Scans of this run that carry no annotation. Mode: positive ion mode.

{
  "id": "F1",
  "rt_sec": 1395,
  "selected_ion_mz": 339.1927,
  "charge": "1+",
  "data": [[161.094, 0.31], [165.089, 0.13], [170.139, 0.16], [175.219, 0.10], [233.231, 0.52], [247.171, 0.15], [251.251, 0.18], [256.294, 0.50], [265.244, 0.17], [275.152, 0.11], [283.251, 0.17], [296.285, 0.12], [301.004, 0.22], [309.875, 0.12], [312.816, 0.11], [320.290, 0.59], [321.263, 1.00], [324.096, 0.14]]
}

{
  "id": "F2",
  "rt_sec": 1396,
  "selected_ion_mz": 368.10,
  "data": [[248.882, 0.26], [273.218, 0.32], [281.031, 0.23], [284.047, 0.13], [286.138, 0.12], [287.238, 0.18], [291.260, 0.13], [307.222, 1.00], [308.243, 0.16], [317.237, 0.16], [322.343, 0.16], [323.225, 0.16], [326.923, 0.15], [332.838, 0.19], [339.166, 0.13], [349.245, 0.90], [350.230, 0.30], [351.166, 0.13]]
}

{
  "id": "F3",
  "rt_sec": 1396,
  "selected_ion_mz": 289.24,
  "data": [[161.164, 0.10], [199.229, 0.09], [201.151, 0.16], [204.947, 0.12], [207.200, 0.18], [218.867, 0.11], [220.808, 0.14], [229.216, 0.37], [231.258, 0.13], [243.277, 0.22], [247.110, 0.26], [247.865, 0.30], [261.191, 0.42], [268.139, 0.22], [271.121, 1.00], [272.048, 0.14], [273.142, 0.16], [274.181, 0.12]]
}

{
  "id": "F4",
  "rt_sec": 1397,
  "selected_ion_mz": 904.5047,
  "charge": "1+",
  "data": [[299.074, 0.21], [316.241, 1.00], [317.252, 0.64], [318.313, 0.29], [335.110, 0.09], [359.196, 0.43], [376.250, 0.29], [377.181, 0.74], [386.286, 0.09], [538.625, 0.08], [585.233, 0.84], [602.965, 0.07], [771.223, 0.15], [803.533, 0.06], [824.506, 0.18], [869.385, 0.23], [887.559, 0.50], [888.764, 0.24]]
}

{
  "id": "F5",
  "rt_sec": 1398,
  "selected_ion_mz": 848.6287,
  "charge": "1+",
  "data": [[290.777, 0.18], [349.227, 0.22], [430.841, 0.80], [637.869, 0.12], [685.240, 0.87], [694.876, 1.00], [700.741, 0.24], [784.726, 0.15], [831.028, 0.25], [831.580, 0.41]]
}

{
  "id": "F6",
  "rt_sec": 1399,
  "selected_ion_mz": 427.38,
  "data": [[129.023, 0.37], [148.970, 0.05], [215.100, 0.12], [251.292, 0.06], [268.999, 1.00], [279.033, 0.06], [287.046, 0.50], [297.176, 0.05], [301.108, 0.06], [311.113, 0.10], [315.157, 0.08], [342.906, 0.06], [353.317, 0.10], [369.243, 0.09], [381.227, 0.08], [395.143, 0.09], [409.224, 0.32], [409.805, 0.05]]
}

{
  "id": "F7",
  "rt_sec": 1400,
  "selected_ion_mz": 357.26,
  "data": [[169.114, 0.11], [170.100, 0.16], [181.052, 0.13], [217.095, 0.16], [226.997, 0.14], [245.040, 0.18], [273.103, 0.16], [275.315, 0.41], [276.149, 0.12], [285.336, 0.12], [293.058, 0.30], [297.286, 0.12], [300.996, 0.11], [302.073, 0.14], [315.691, 0.14], [320.778, 0.12], [321.297, 0.38], [339.230, 1.00]]
}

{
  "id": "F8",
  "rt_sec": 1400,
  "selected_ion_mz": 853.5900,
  "data": [[415.283, 0.06], [475.319, 0.17], [503.376, 0.06], [505.337, 0.28], [515.109, 0.05], [578.626, 0.26], [591.090, 0.12], [602.212, 0.05], [733.393, 0.13], [783.465, 0.25], [793.642, 1.00], [795.728, 0.29], [807.527, 0.23], [817.537, 0.12]]
}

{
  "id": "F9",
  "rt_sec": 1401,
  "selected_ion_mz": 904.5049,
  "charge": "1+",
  "data": [[314.998, 0.11], [316.283, 0.84], [376.224, 1.00], [551.751, 0.14], [584.035, 0.49], [586.535, 0.08], [594.207, 0.06], [602.006, 0.08], [634.071, 0.05], [671.301, 0.17], [678.436, 0.33], [700.869, 0.07], [754.543, 0.07], [816.490, 0.06], [886.310, 0.65]]
}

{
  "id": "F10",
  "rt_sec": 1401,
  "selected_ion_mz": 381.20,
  "data": [[194.011, 0.21], [213.167, 0.23], [259.202, 0.32], [283.017, 0.24], [290.103, 0.25], [293.169, 0.22], [301.243, 0.21], [307.058, 0.22], [312.040, 0.23], [313.333, 0.37], [323.081, 0.22], [325.129, 0.24], [335.250, 0.46], [336.345, 0.34], [340.130, 0.43], [345.256, 0.23], [351.240, 0.23], [363.243, 1.00]]
}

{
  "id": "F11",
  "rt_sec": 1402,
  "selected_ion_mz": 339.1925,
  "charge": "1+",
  "data": [[99.132, 0.08], [135.007, 0.05], [159.167, 0.05], [195.228, 0.04], [225.264, 0.07], [252.155, 0.05], [254.277, 0.05], [259.222, 0.18], [259.822, 0.04], [285.150, 0.36], [288.997, 0.13], [298.123, 0.09], [299.151, 0.05], [308.182, 0.05], [322.182, 0.22], [323.188, 0.10], [325.221, 1.00], [325.971, 0.05]]
}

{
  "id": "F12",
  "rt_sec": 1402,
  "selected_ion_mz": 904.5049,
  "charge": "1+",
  "data": [[261.110, 0.10], [316.296, 0.44], [317.327, 1.00], [343.000, 0.04], [358.235, 0.26], [375.316, 0.28], [375.962, 0.06], [526.224, 0.33], [584.269, 0.34], [585.032, 0.12], [591.212, 0.14], [607.493, 0.18], [759.040, 0.42], [811.365, 0.26], [887.607, 0.26]]
}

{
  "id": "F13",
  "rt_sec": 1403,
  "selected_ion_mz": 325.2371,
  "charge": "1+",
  "data": [[155.078, 0.04], [205.056, 0.04], [212.109, 0.05], [215.174, 0.20], [233.119, 0.45], [251.168, 0.06], [265.108, 0.04], [268.091, 0.22], [269.166, 1.00], [307.146, 0.38]]
}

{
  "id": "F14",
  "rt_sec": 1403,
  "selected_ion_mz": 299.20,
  "data": [[145.046, 0.06], [147.033, 0.10], [155.190, 0.06], [159.151, 0.07], [185.171, 0.11], [187.121, 0.17], [197.043, 0.13], [199.095, 0.13], [203.069, 0.11], [211.118, 0.11], [215.112, 0.22], [229.044, 0.10], [231.038, 0.08], [239.162, 0.12], [253.172, 0.28], [263.211, 0.28], [271.284, 0.12], [281.102, 1.00]]
}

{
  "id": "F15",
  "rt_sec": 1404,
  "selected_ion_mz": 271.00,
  "data": [[225.867, 1.00], [252.106, 0.14], [253.068, 0.22]]
}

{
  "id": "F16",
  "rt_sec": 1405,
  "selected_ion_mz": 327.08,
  "data": [[153.083, 0.03], [171.066, 0.03], [174.783, 0.03], [214.948, 0.25], [227.227, 0.03], [228.064, 0.07], [229.011, 0.09], [232.989, 0.21], [233.994, 0.03], [235.031, 0.03], [251.046, 0.08], [267.187, 0.05], [270.222, 0.04], [280.973, 0.04], [291.212, 0.07], [309.190, 0.24], [310.027, 0.04], [327.082, 1.00]]
}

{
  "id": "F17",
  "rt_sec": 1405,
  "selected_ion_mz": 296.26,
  "data": [[121.016, 0.09], [141.104, 0.07], [183.233, 0.04], [195.157, 0.05], [241.144, 0.06], [253.997, 0.04], [255.035, 0.11], [261.263, 0.14], [278.095, 0.18], [279.140, 1.00]]
}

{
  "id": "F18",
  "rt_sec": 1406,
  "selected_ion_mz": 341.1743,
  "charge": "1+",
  "data": [[229.016, 0.15], [230.122, 0.08], [285.156, 1.00], [286.068, 0.70]]
}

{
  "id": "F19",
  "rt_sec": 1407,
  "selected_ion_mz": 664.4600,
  "data": [[261.330, 0.15], [296.714, 0.10], [305.084, 0.09], [354.408, 0.07], [409.247, 0.07], [418.411, 0.09], [439.482, 0.10], [453.470, 0.08], [463.480, 0.16], [484.231, 0.16], [535.084, 0.07], [546.577, 0.12], [559.314, 0.27], [587.063, 0.36], [605.370, 0.07], [620.420, 0.11], [646.814, 0.61], [647.339, 1.00]]
}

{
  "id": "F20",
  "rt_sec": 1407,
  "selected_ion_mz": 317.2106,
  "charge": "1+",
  "data": [[127.045, 0.05], [157.968, 0.05], [209.186, 0.05], [223.096, 0.05], [229.081, 0.07], [245.174, 0.04], [255.248, 0.06], [263.152, 0.07], [265.198, 0.04], [276.985, 0.11], [283.115, 0.18], [283.781, 0.05], [291.017, 0.06], [301.255, 1.00]]
}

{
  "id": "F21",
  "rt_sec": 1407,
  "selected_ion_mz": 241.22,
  "data": [[80.891, 0.45], [92.866, 0.15], [94.976, 0.19], [109.078, 0.72], [111.004, 0.07], [121.091, 0.14], [123.070, 0.40], [135.003, 0.54], [137.096, 0.07], [149.024, 0.40], [163.103, 0.26], [179.023, 0.12], [198.220, 0.08], [199.130, 0.17], [205.150, 0.61], [208.761, 0.08], [223.222, 1.00], [224.136, 0.06]]
}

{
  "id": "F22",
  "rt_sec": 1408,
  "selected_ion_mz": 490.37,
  "data": [[219.094, 0.94], [226.187, 0.77], [248.024, 1.00], [262.185, 0.46], [312.718, 0.47], [327.237, 0.62], [353.270, 0.91], [358.854, 0.46], [373.709, 0.52], [400.020, 0.62], [402.155, 0.45], [411.289, 0.60], [419.237, 0.50], [427.416, 0.50], [434.285, 0.56], [454.102, 0.46], [462.850, 0.47], [472.187, 0.44]]
}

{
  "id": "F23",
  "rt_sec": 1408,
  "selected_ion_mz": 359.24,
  "data": [[187.104, 0.10], [195.013, 0.05], [251.310, 0.12], [253.060, 0.05], [256.309, 0.05], [259.110, 0.06], [276.224, 0.07], [282.159, 0.06], [299.293, 0.10], [300.681, 0.08], [317.062, 0.07], [317.896, 0.53], [323.336, 0.05], [327.359, 0.19], [329.212, 0.08], [331.142, 0.05], [341.197, 1.00], [350.278, 0.05]]
}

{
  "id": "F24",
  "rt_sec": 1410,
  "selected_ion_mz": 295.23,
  "data": [[171.026, 0.06], [179.091, 0.04], [201.028, 0.05], [245.149, 0.06], [259.085, 0.04], [267.211, 0.08], [274.254, 0.05], [277.140, 1.00]]
}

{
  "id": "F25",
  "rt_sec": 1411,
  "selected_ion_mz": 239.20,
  "data": [[71.879, 0.05], [87.950, 0.11], [109.045, 0.23], [111.065, 0.05], [112.917, 0.10], [118.922, 0.07], [151.079, 0.05], [160.900, 0.07], [162.934, 0.13], [179.009, 0.12], [183.139, 0.08], [193.121, 0.10], [197.062, 0.51], [203.204, 0.26], [210.118, 0.04], [211.082, 0.14], [221.168, 1.00], [227.183, 0.11]]
}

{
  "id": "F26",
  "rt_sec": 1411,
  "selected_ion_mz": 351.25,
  "data": [[135.122, 0.06], [175.192, 0.05], [191.201, 0.06], [203.168, 0.05], [241.199, 0.14], [259.182, 0.13], [269.242, 0.08], [277.270, 0.05], [278.158, 0.05], [294.992, 0.04], [297.173, 0.06], [305.163, 0.07], [309.281, 0.08], [314.997, 0.16], [322.231, 0.08], [324.292, 0.05], [333.260, 1.00], [334.243, 0.09]]
}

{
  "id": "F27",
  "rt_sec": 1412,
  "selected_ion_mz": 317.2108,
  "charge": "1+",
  "data": [[173.080, 0.09], [185.000, 0.05], [187.168, 0.04], [201.004, 0.04], [205.238, 0.10], [215.139, 0.05], [228.977, 0.11], [253.141, 0.10], [257.147, 0.05], [263.178, 0.11], [271.078, 0.10], [281.160, 0.18], [299.143, 1.00]]
}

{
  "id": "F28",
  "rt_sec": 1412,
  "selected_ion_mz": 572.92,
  "data": [[207.146, 0.08], [255.225, 0.10], [316.968, 0.46], [317.923, 0.16], [318.900, 1.00], [442.948, 0.06], [483.060, 0.09], [504.982, 0.06], [508.548, 0.08], [528.179, 0.08], [529.773, 0.09], [531.206, 0.08], [531.996, 0.08], [537.042, 0.17], [542.086, 0.07], [554.128, 0.10], [555.262, 0.37], [558.908, 0.06]]
}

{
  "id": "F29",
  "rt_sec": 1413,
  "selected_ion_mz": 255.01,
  "data": [[87.888, 1.00], [119.070, 0.05], [121.121, 0.04], [137.017, 0.05], [155.156, 0.05], [181.187, 0.07], [185.083, 0.04], [197.008, 0.10], [209.140, 0.11], [213.160, 0.10], [218.881, 0.12], [226.241, 0.05], [234.096, 0.36], [237.108, 0.69], [240.269, 0.05]]
}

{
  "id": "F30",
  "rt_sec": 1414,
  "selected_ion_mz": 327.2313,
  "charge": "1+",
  "data": [[200.201, 0.19], [213.917, 0.12], [216.155, 0.21], [226.183, 0.08], [228.089, 0.12], [230.124, 0.13], [231.284, 0.09], [234.098, 0.11], [240.019, 0.08], [264.085, 0.08], [268.279, 0.27], [272.257, 0.17], [282.159, 0.23], [282.872, 0.11], [286.114, 0.13], [292.176, 0.83], [310.170, 1.00], [313.371, 0.09]]
}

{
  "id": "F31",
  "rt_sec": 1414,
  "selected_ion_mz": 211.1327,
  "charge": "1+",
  "data": [[137.005, 0.14], [154.905, 1.00], [164.990, 0.05], [193.018, 0.64]]
}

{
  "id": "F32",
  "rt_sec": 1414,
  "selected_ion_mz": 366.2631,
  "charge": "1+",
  "data": [[169.132, 0.11], [187.214, 0.12], [192.115, 0.22], [201.204, 0.17], [212.840, 0.14], [219.281, 0.21], [223.066, 0.22], [224.043, 0.18], [228.927, 0.12], [236.995, 0.17], [251.155, 0.12], [263.207, 0.14], [279.156, 0.15], [320.239, 0.25], [331.110, 0.60], [347.270, 1.00], [348.152, 0.67], [349.211, 0.35]]
}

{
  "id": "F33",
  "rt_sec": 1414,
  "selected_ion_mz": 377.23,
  "data": [[200.970, 0.12], [211.089, 0.06], [213.040, 0.10], [225.148, 0.07], [234.239, 0.06], [235.174, 0.06], [235.959, 0.06], [253.229, 0.09], [267.242, 0.13], [278.702, 0.12], [279.302, 0.28], [289.094, 0.38], [307.174, 1.00], [317.123, 0.10], [335.193, 0.13], [335.996, 0.12], [341.388, 0.11], [359.302, 0.47]]
}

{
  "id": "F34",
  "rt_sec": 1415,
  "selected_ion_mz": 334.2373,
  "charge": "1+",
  "data": [[117.105, 0.05], [155.032, 0.13], [168.973, 0.06], [173.078, 0.32], [180.935, 0.04], [186.983, 0.06], [189.110, 0.06], [205.128, 0.05], [263.186, 0.13], [281.104, 0.34], [298.303, 0.04], [299.123, 0.98], [306.261, 0.05], [316.102, 0.19], [317.072, 1.00]]
}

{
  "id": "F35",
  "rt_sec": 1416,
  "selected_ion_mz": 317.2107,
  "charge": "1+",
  "data": [[116.953, 0.04], [155.076, 0.05], [164.177, 0.05], [173.115, 0.06], [174.203, 0.11], [190.012, 0.05], [254.299, 0.22], [256.097, 0.06], [264.280, 0.15], [272.293, 0.15], [282.187, 0.18], [300.191, 1.00]]
}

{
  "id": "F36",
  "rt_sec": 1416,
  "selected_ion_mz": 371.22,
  "data": [[129.002, 0.38], [146.945, 0.28], [201.243, 0.06], [213.093, 0.07], [227.201, 0.06], [240.954, 0.08], [259.202, 0.97], [260.234, 0.11], [273.156, 0.95], [289.122, 0.94], [325.145, 0.09], [335.378, 0.06], [339.195, 0.17], [341.241, 0.08], [351.172, 0.06], [353.232, 1.00], [356.129, 0.08], [362.251, 0.11]]
}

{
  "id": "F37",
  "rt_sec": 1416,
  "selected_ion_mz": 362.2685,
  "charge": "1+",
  "data": [[158.114, 0.26], [161.004, 0.13], [196.007, 0.15], [241.133, 0.28], [257.227, 0.26], [271.301, 0.24], [277.165, 0.33], [291.033, 0.51], [299.202, 0.24], [315.148, 0.15], [316.701, 0.14], [317.214, 0.35], [319.772, 0.23], [320.862, 0.50], [334.310, 0.29], [344.101, 1.00], [345.343, 0.45], [348.097, 0.18]]
}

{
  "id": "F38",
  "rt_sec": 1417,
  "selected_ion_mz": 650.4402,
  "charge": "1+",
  "data": [[210.213, 0.23], [235.134, 0.45], [303.173, 0.38], [314.336, 0.21], [334.176, 0.44], [362.864, 0.21], [373.117, 0.25], [414.277, 0.20], [456.100, 0.43], [488.374, 0.20], [498.950, 0.32], [504.349, 0.31], [510.373, 0.22], [564.117, 0.13], [567.791, 0.90], [578.999, 0.23], [603.965, 1.00], [622.375, 0.11]]
}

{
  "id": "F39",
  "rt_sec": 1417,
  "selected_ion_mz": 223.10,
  "data": [[141.141, 0.07], [176.983, 1.00], [179.208, 0.05], [181.127, 0.07], [205.047, 0.15], [207.101, 0.04], [223.101, 0.11]]
}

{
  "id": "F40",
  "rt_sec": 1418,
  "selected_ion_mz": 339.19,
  "data": [[135.065, 0.11], [205.239, 0.07], [224.103, 0.07], [233.075, 0.14], [247.074, 0.12], [256.276, 0.33], [256.970, 0.19], [261.150, 0.12], [269.082, 0.08], [282.774, 0.19], [289.068, 0.09], [293.197, 0.24], [295.227, 0.11], [298.369, 0.11], [303.180, 0.09], [311.043, 0.32], [321.131, 1.00], [322.251, 0.10]]
}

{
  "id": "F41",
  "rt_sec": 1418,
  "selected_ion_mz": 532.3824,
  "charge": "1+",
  "data": [[403.385, 0.09], [427.406, 0.04], [487.012, 0.11], [494.602, 0.05], [514.288, 0.12], [515.181, 1.00], [523.256, 0.07]]
}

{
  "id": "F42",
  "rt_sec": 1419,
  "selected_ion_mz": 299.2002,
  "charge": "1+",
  "data": [[130.971, 0.12], [159.184, 0.07], [185.029, 0.07], [211.057, 0.10], [225.167, 0.15], [226.221, 0.09], [229.045, 0.08], [243.136, 0.05], [253.237, 0.53], [254.165, 0.87], [255.302, 0.06], [256.067, 0.09], [257.099, 0.08], [263.253, 0.11], [264.254, 0.32], [272.061, 0.09], [281.147, 0.39], [282.098, 1.00]]
}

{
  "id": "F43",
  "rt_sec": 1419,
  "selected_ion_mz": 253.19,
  "data": [[95.006, 0.09], [131.079, 0.10], [143.093, 0.10], [157.008, 0.25], [159.020, 0.13], [169.079, 0.34], [171.029, 0.75], [173.131, 0.08], [183.051, 0.57], [185.073, 0.17], [187.001, 0.09], [197.096, 1.00], [199.134, 0.12], [209.948, 0.12], [211.083, 0.88], [217.190, 0.09], [225.119, 0.41], [235.259, 0.46]]
}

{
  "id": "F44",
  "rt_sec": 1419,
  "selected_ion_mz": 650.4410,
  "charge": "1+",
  "data": [[283.034, 0.17], [285.351, 0.51], [311.116, 0.11], [326.339, 0.25], [375.274, 0.20], [407.114, 0.22], [491.463, 0.13], [515.395, 0.21], [519.386, 0.25], [534.825, 0.25], [569.686, 0.25], [574.365, 0.15], [578.198, 0.12], [593.590, 0.23], [608.407, 0.43], [612.724, 0.24], [619.132, 0.25], [633.085, 1.00]]
}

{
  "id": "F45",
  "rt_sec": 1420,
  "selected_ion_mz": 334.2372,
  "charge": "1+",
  "data": [[106.917, 0.10], [203.238, 0.11], [205.016, 0.17], [207.999, 0.12], [223.277, 0.10], [225.908, 0.16], [233.145, 0.24], [253.132, 0.08], [254.129, 0.38], [255.288, 0.14], [265.300, 0.16], [291.219, 0.15], [294.094, 0.10], [299.155, 0.33], [300.225, 0.56], [303.325, 0.43], [317.232, 1.00], [318.067, 0.51]]
}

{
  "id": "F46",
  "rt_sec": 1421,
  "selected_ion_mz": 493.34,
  "data": [[171.079, 0.18], [215.066, 0.08], [226.947, 0.09], [231.214, 0.10], [261.223, 0.17], [287.166, 0.09], [305.242, 0.12], [368.914, 0.09], [381.260, 1.00], [390.231, 0.18], [421.418, 0.10], [422.447, 0.10], [424.759, 0.16], [435.365, 0.21], [447.301, 0.11], [457.364, 0.28], [461.216, 0.13], [474.931, 0.11]]
}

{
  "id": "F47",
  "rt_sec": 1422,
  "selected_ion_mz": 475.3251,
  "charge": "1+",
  "data": [[313.260, 1.00], [421.303, 0.04], [433.189, 0.05], [439.175, 0.05], [457.320, 0.30], [475.319, 0.56]]
}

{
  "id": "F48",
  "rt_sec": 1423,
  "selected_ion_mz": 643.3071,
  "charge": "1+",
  "data": [[210.178, 0.25], [288.120, 0.21], [289.203, 0.20], [331.938, 0.28], [377.220, 0.23], [406.704, 0.18], [413.429, 0.23], [442.896, 0.21], [445.900, 0.20], [496.396, 0.17], [510.382, 0.34], [561.312, 0.21], [606.877, 0.38], [610.173, 0.20], [611.476, 0.26], [625.376, 1.00], [625.960, 0.17], [626.493, 0.17]]
}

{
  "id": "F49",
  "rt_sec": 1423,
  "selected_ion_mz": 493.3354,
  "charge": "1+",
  "data": [[184.008, 0.30], [253.151, 0.07], [278.153, 0.07], [357.405, 0.08], [382.349, 0.06], [395.079, 0.12], [398.059, 0.05], [407.399, 0.08], [420.917, 0.10], [434.216, 0.10], [451.089, 0.06], [452.510, 0.07], [456.958, 0.15], [476.287, 1.00], [476.920, 0.10], [485.662, 0.21]]
}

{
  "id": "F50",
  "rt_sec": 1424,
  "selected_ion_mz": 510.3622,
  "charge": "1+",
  "data": [[199.238, 0.40], [229.180, 0.49], [265.255, 0.36], [284.894, 0.43], [306.178, 0.71], [317.172, 0.26], [322.226, 0.40], [349.726, 0.21], [365.450, 0.21], [373.418, 0.21], [401.251, 0.26], [403.015, 0.24], [424.135, 0.41], [441.155, 0.30], [465.088, 0.37], [476.349, 0.40], [493.161, 1.00], [493.916, 0.85]]
}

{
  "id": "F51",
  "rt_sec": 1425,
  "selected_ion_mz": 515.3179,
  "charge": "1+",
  "data": [[185.040, 0.48], [186.187, 0.34], [192.916, 0.32], [202.974, 0.40], [204.022, 0.56], [242.080, 0.65], [259.041, 0.73], [302.036, 1.00], [315.365, 0.36], [381.830, 0.65], [411.471, 0.38], [435.331, 0.86], [457.303, 0.93], [466.662, 0.33], [480.950, 0.42], [497.349, 0.58], [498.447, 0.76], [499.095, 0.78]]
}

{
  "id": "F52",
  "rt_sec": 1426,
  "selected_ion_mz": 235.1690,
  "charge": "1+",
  "data": [[179.101, 0.37], [180.063, 1.00]]
}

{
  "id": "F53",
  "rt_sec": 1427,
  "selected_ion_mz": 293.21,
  "data": [[120.913, 1.00], [177.094, 0.13], [181.079, 0.13], [213.186, 0.25], [237.233, 0.05], [251.165, 0.04], [275.181, 0.15]]
}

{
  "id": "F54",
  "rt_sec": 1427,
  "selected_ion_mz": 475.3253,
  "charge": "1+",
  "data": [[201.001, 0.06], [239.102, 0.06], [313.270, 1.00], [314.173, 0.15], [335.162, 0.06], [383.195, 0.07], [394.223, 0.04], [398.195, 0.05], [431.227, 0.04], [435.034, 0.05], [439.037, 0.06], [457.248, 0.31], [458.205, 0.33], [459.309, 0.04], [467.245, 0.12]]
}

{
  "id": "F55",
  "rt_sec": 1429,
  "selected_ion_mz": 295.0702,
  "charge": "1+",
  "data": [[216.962, 1.00], [217.967, 0.34], [219.018, 0.04]]
}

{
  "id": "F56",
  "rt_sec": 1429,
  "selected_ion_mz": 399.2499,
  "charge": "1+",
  "data": [[199.003, 0.34], [200.122, 0.19], [299.136, 0.69], [300.101, 1.00], [358.964, 0.13], [383.023, 0.07]]
}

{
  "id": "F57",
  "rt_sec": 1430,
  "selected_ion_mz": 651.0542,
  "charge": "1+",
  "data": [[356.945, 0.27], [357.998, 0.25], [358.957, 1.00], [376.714, 0.08]]
}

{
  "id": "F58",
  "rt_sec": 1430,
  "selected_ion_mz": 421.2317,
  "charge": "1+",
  "data": [[146.903, 0.17], [202.938, 0.07], [221.090, 0.07], [321.119, 1.00], [322.096, 0.23]]
}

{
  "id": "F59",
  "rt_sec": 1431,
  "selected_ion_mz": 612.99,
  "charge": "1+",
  "data": [[316.926, 0.13], [317.850, 0.15], [318.947, 1.00], [567.299, 0.04]]
}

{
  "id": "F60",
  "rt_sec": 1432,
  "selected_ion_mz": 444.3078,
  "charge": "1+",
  "data": [[267.166, 0.13], [399.140, 1.00], [403.232, 0.05], [426.236, 0.05], [427.162, 0.11]]
}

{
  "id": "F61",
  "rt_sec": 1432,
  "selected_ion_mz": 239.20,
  "data": [[87.985, 0.06], [94.934, 0.07], [109.029, 0.49], [110.911, 0.12], [112.967, 0.23], [119.072, 0.08], [123.125, 0.05], [129.150, 0.10], [132.970, 0.05], [134.888, 0.06], [141.050, 0.09], [149.022, 0.05], [193.118, 0.16], [196.936, 0.16], [203.126, 0.51], [211.106, 0.05], [221.072, 1.00], [226.764, 0.06]]
}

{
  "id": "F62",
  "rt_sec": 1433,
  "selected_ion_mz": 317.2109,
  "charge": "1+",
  "data": [[171.147, 0.05], [172.987, 0.04], [187.089, 0.07], [203.136, 0.06], [215.047, 0.05], [229.074, 0.09], [231.159, 0.07], [243.198, 0.06], [253.295, 0.10], [263.265, 0.12], [271.193, 0.10], [281.229, 0.26], [299.189, 1.00]]
}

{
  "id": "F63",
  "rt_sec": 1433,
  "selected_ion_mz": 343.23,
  "data": [[157.155, 0.07], [179.013, 0.06], [180.987, 0.06], [189.155, 0.12], [213.228, 0.06], [216.839, 0.12], [224.166, 0.05], [235.156, 0.05], [262.200, 0.05], [267.114, 0.07], [269.163, 0.13], [287.175, 0.09], [297.255, 0.13], [299.129, 0.07], [301.228, 0.08], [301.734, 0.06], [311.163, 0.06], [325.158, 1.00]]
}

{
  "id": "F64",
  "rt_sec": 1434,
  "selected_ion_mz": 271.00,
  "data": [[213.965, 0.04], [225.811, 1.00], [253.101, 0.11]]
}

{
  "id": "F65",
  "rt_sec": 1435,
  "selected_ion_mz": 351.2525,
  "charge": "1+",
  "data": [[121.070, 0.04], [145.034, 0.05], [147.104, 0.05], [160.993, 0.33], [163.136, 0.08], [173.164, 0.06], [175.043, 0.16], [185.189, 0.06], [231.159, 0.06], [241.172, 0.57], [259.147, 1.00], [277.245, 0.09], [309.254, 0.07], [315.094, 0.05], [333.185, 0.72], [351.249, 0.05]]
}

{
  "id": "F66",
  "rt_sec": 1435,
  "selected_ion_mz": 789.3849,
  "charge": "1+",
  "data": [[405.333, 0.37], [425.195, 0.26], [492.122, 0.33], [520.290, 0.19], [521.405, 0.25], [563.179, 1.00], [653.377, 0.53], [669.252, 0.35], [745.419, 0.22], [752.954, 0.55], [770.552, 0.16]]
}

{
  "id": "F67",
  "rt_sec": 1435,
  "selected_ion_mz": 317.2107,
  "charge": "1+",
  "data": [[185.222, 0.04], [187.059, 0.11], [189.076, 0.05], [193.012, 0.06], [203.072, 0.12], [205.037, 0.18], [240.986, 0.06], [272.988, 0.14], [283.197, 0.14], [291.069, 0.05], [301.154, 1.00], [302.119, 0.06]]
}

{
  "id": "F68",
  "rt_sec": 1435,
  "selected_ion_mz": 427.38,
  "data": [[129.103, 0.23], [141.111, 0.05], [269.050, 1.00], [272.218, 0.05], [286.916, 0.39], [301.086, 0.05], [315.031, 0.16], [324.304, 0.08], [326.330, 0.06], [342.966, 0.06], [369.225, 0.06], [371.239, 0.05], [385.941, 0.12], [389.142, 0.18], [391.107, 0.08], [409.236, 0.62], [409.964, 0.11]]
}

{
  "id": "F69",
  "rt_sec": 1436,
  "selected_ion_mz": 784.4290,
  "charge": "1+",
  "data": [[287.068, 0.44], [313.114, 0.23], [391.134, 0.18], [405.343, 0.26], [498.869, 0.10], [521.155, 0.69], [553.234, 0.48], [557.487, 1.00], [577.503, 0.26], [600.995, 0.36], [657.214, 0.09], [665.422, 0.44], [679.667, 0.05], [717.277, 0.22], [750.777, 0.16], [752.568, 0.37]]
}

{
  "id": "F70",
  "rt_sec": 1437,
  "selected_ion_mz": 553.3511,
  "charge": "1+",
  "data": [[183.152, 0.10], [219.046, 0.10], [281.189, 0.10], [301.088, 0.08], [315.066, 0.08], [317.332, 0.11], [359.140, 0.14], [373.302, 0.08], [375.292, 0.09], [433.074, 0.11], [438.125, 0.09], [455.167, 0.09], [507.482, 0.12], [516.874, 0.18], [517.456, 0.29], [526.188, 0.10], [534.332, 0.12], [535.194, 1.00]]
}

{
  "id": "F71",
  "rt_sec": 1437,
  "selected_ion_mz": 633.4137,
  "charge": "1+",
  "data": [[243.218, 0.14], [259.092, 0.08], [281.127, 0.11], [287.270, 0.09], [293.145, 0.19], [299.278, 0.29], [308.239, 0.08], [394.850, 0.09], [397.322, 0.17], [509.551, 0.13], [518.262, 0.08], [527.790, 0.11], [551.302, 0.07], [565.099, 0.09], [597.397, 0.31], [602.926, 0.11], [615.323, 1.00], [623.840, 0.09]]
}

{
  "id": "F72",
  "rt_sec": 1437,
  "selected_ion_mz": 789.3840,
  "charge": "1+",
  "data": [[251.231, 0.54], [456.368, 0.29], [506.441, 0.21], [526.495, 0.45], [550.570, 0.33], [565.250, 0.09], [591.317, 0.96], [616.159, 0.36], [631.249, 0.37], [643.412, 0.35], [720.266, 0.43], [730.654, 1.00], [732.757, 0.69], [746.549, 0.20], [753.775, 0.13]]
}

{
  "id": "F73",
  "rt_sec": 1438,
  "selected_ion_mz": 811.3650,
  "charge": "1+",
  "data": [[593.329, 0.17], [691.369, 1.00], [713.309, 0.09], [731.636, 0.04]]
}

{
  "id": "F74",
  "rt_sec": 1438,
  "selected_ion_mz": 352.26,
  "data": [[147.095, 0.12], [162.056, 0.23], [162.897, 0.08], [175.088, 0.21], [176.067, 0.24], [189.120, 0.06], [200.051, 0.08], [232.219, 0.12], [241.196, 0.37], [242.135, 0.59], [259.135, 0.77], [260.073, 1.00], [278.293, 0.18], [317.120, 0.10], [324.175, 0.07], [333.015, 0.25], [334.268, 0.81], [334.973, 0.16]]
}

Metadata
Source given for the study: sea water
Acquired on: TSQ Vantage (Thermo Scientific)
This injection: setting: coastal bay, surface water; method: reverse phase LC, TSQ Vantage SRM, ESI; material: surface seawater
Dataset: MetaboLights MTBLS293 - GNPS Metabolites from surface seawater collected in Narragansett Bay
